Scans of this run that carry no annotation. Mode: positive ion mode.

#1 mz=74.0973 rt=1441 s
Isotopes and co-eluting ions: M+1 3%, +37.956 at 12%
<pre>
74.0973 100
66.0407 5
66.7061 4
55.3593 4
</pre>

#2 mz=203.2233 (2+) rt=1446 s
<pre>
129.1390 100
112.1126 67
84.0816 42
203.2238 19
121.5271 10
77.7729 10
121.4775 9
121.5035 8
58.0661 8
77.7838 7
77.7393 6
121.5481 5
213.6012 5
77.7476 4
</pre>

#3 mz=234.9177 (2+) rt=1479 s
<pre>
128.9537 100
77.7725 8
77.7483 7
121.4834 6
121.5177 6
121.5291 6
121.4587 6
77.7817 5
121.4985 4
121.5485 4
77.7535 4
77.7871 3
121.4725 3
77.7409 3
</pre>

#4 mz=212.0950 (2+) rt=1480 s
<pre>
212.0952 100
121.4821 6
121.5017 5
58.0660 4
123.0115 4
77.7710 4
77.7467 4
77.7794 3
77.7845 3
72.0815 3
90.0918 3
121.5185 3
77.7365 3
121.5451 3
</pre>

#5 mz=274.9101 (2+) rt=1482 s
<pre>
128.9537 100
234.9174 9
121.5228 9
274.9103 7
77.7503 7
77.7700 6
121.4740 5
77.7840 5
121.4961 4
77.7395 4
62.9824 4
121.4530 4
121.4850 3
121.5066 3
</pre>

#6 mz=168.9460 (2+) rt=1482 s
<pre>
128.9536 100
77.7729 43
121.4831 39
121.5216 35
121.5054 26
77.7475 24
121.5484 18
121.4617 18
77.7814 15
121.5327 14
77.7371 12
121.4723 12
77.7596 12
77.7528 11
</pre>

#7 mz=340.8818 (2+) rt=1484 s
<pre>
128.9537 100
340.8824 35
234.9179 13
121.4783 8
358.8930 7
77.7711 7
121.5001 6
121.5164 5
62.9826 4
210.7833 4
77.7510 4
121.4556 3
77.7797 3
77.7454 3
</pre>

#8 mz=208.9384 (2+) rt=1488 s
<pre>
128.9537 100
121.4827 17
77.7505 14
77.7760 11
121.5317 9
77.7802 7
121.5193 7
121.5094 7
77.7425 7
77.7869 7
121.5524 5
121.5403 5
77.7287 5
121.4560 5
</pre>

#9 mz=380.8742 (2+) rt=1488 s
<pre>
128.9537 100
380.8744 64
340.8820 33
121.5270 14
210.3082 14
77.7742 12
121.4858 12
234.9178 10
77.7537 9
121.5087 8
398.8867 7
77.7415 6
62.9826 6
121.4623 5
</pre>

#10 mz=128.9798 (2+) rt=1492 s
<pre>
62.9826 100
121.4766 36
121.5073 34
77.7756 33
77.7530 30
121.5206 27
121.4575 22
121.4878 21
121.4969 19
77.7378 18
121.5454 17
121.5314 16
77.7476 15
77.7274 13
</pre>

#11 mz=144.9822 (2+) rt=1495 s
<pre>
121.5273 100
77.7734 85
121.4798 85
121.9665 64
77.7494 62
77.7866 54
121.5004 49
77.7393 48
121.4597 41
121.5519 35
62.9299 35
77.7548 33
77.7584 30
121.5113 27
</pre>

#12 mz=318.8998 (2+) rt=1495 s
<pre>
121.4844 100
211.0725 93
77.7513 90
121.5254 87
77.7723 78
121.5073 64
77.7397 61
128.9535 58
77.7809 54
121.4616 50
77.7627 48
77.7865 45
121.5155 40
121.5425 38
</pre>

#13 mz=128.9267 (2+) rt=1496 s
<pre>
62.9826 100
121.5259 42
121.4822 36
77.7514 33
77.7753 31
121.5012 24
61.9747 21
121.5170 20
77.7413 20
121.4610 20
77.7699 18
121.5424 13
121.4715 12
121.5519 11
</pre>

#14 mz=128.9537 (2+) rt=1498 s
<pre>
128.9537 100
62.9826 31
77.7743 13
121.4867 12
77.7518 11
121.5073 11
121.5225 8
77.7406 7
77.7703 5
121.5485 5
121.4656 5
77.7617 5
121.5327 4
77.7876 4
</pre>

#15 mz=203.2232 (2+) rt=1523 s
<pre>
129.1389 100
112.1125 66
84.0815 38
203.2233 21
121.4835 10
77.7745 9
77.7535 9
121.5051 8
121.5236 8
58.0661 7
121.4608 5
77.7418 5
121.5513 4
77.7828 4
</pre>

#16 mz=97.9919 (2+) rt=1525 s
<pre>
56.9656 100
77.7506 12
77.7716 12
77.7388 8
77.7807 8
77.7273 5
77.7321 5
77.7861 4
77.7552 4
77.7632 3
77.7437 3
77.7198 3
93.4805 3
77.7908 3
</pre>

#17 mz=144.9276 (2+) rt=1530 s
<pre>
121.4838 100
77.7752 97
121.9666 88
121.5332 83
121.5113 67
77.7863 55
77.7415 51
77.7498 44
62.9297 41
121.5542 34
121.4995 34
144.9271 32
121.4658 30
121.5226 30
</pre>

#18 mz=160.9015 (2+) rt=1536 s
<pre>
160.9015 100
77.7733 77
121.5226 75
77.7490 65
121.4858 53
121.5071 45
77.7382 45
121.4753 32
121.5494 32
121.4967 30
77.7821 29
77.7873 29
77.7606 26
77.7654 24
</pre>

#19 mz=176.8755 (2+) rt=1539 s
<pre>
176.8755 100
121.5272 44
77.7520 34
121.4787 28
77.7770 23
77.7850 23
77.7408 22
121.4573 17
121.5010 15
121.4893 15
121.5541 13
77.7711 13
121.5441 12
121.5110 12
</pre>

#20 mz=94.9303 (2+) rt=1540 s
<pre>
94.9303 100
77.7497 75
77.7712 60
77.7373 44
77.7803 30
77.7857 24
77.7652 21
111.2601 14
74.9859 13
77.7902 12
58.8340 12
55.1435 12
</pre>

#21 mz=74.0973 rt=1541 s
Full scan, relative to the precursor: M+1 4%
<pre>
74.0973 100
65.3406 4
</pre>

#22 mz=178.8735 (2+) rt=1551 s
<pre>
178.8732 100
121.4794 64
121.5214 57
77.7482 52
121.4979 43
77.7749 42
77.7861 25
121.5444 24
77.7534 23
77.7392 23
77.7626 21
77.7812 19
77.7693 18
121.4533 17
</pre>

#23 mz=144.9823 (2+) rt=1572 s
<pre>
121.4774 100
77.7711 97
77.7492 94
121.5200 94
121.9664 83
77.7832 69
121.5435 57
62.9297 48
77.7398 48
121.4962 48
121.4593 48
121.5067 39
77.7763 38
121.5140 37
</pre>

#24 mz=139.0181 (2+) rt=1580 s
<pre>
121.4776 100
121.5248 78
77.7687 63
77.7380 54
77.7509 50
121.5046 45
121.5442 39
121.4534 36
121.5144 34
77.7453 33
121.4937 33
77.7841 25
77.7741 23
77.7796 23
</pre>

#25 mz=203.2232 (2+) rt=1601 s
<pre>
129.1388 100
112.1125 57
84.0815 28
203.2230 18
121.5197 10
77.7728 10
77.7488 9
121.5006 8
121.4738 7
77.7364 6
77.7828 5
121.5323 5
121.4847 4
58.0658 4
</pre>

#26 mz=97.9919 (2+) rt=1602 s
<pre>
56.9656 100
77.7705 11
77.7839 9
77.7363 5
77.7466 4
77.7254 4
93.4786 4
77.7407 3
113.7739 2
83.9309 2
62.2709 2
75.9578 2
93.8943 2
104.4842 2
</pre>

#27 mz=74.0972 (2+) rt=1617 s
<pre>
74.0972 100
77.7711 19
77.7497 14
77.7833 10
77.7758 10
77.7350 8
77.7641 7
77.7591 6
77.7402 6
77.7256 6
77.7449 5
77.7955 5
77.7540 5
77.7879 4
</pre>

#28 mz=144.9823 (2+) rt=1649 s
<pre>
121.9666 100
121.4831 92
77.7510 89
121.5192 77
77.7754 66
121.4984 65
77.7377 62
121.4572 58
77.7859 58
77.7695 57
121.5297 44
121.5503 30
77.7293 28
121.4725 28
</pre>

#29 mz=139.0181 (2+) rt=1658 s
<pre>
121.5282 100
121.5084 85
77.7753 84
121.4823 79
77.7520 72
77.7858 39
77.7652 36
121.4587 31
121.5392 31
77.7574 30
77.7905 28
121.4990 23
77.7477 23
109.9153 17
</pre>

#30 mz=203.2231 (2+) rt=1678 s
<pre>
129.1389 100
112.1125 60
84.0815 31
203.2233 16
121.4773 11
121.5262 9
77.7730 8
121.4990 7
77.7481 7
58.0660 7
77.7372 6
121.4563 6
213.5849 4
121.5095 4
</pre>

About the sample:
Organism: Homo sapiens
Mass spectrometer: Thermo Q Exactive HF hybrid Orbitrap
Study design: Pancreatic cancer cells were treated with the glutamine antagonist DON or vehicle to test how broad glutamine antagonism affects metabolism. Lipidomics of treated cells examined changes in membrane lipids.
Treatment: vehicle (PBS)
Material: cultured PDAC cells
This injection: chromatography: HILIC; WatersTM CSH-C18 (2.1 x100 mm, 1.7 μm)
Project: Targeting Pancreatic Cancer Metabolic Dependencies through Glutamine Antagonism (Lipidomics-human)
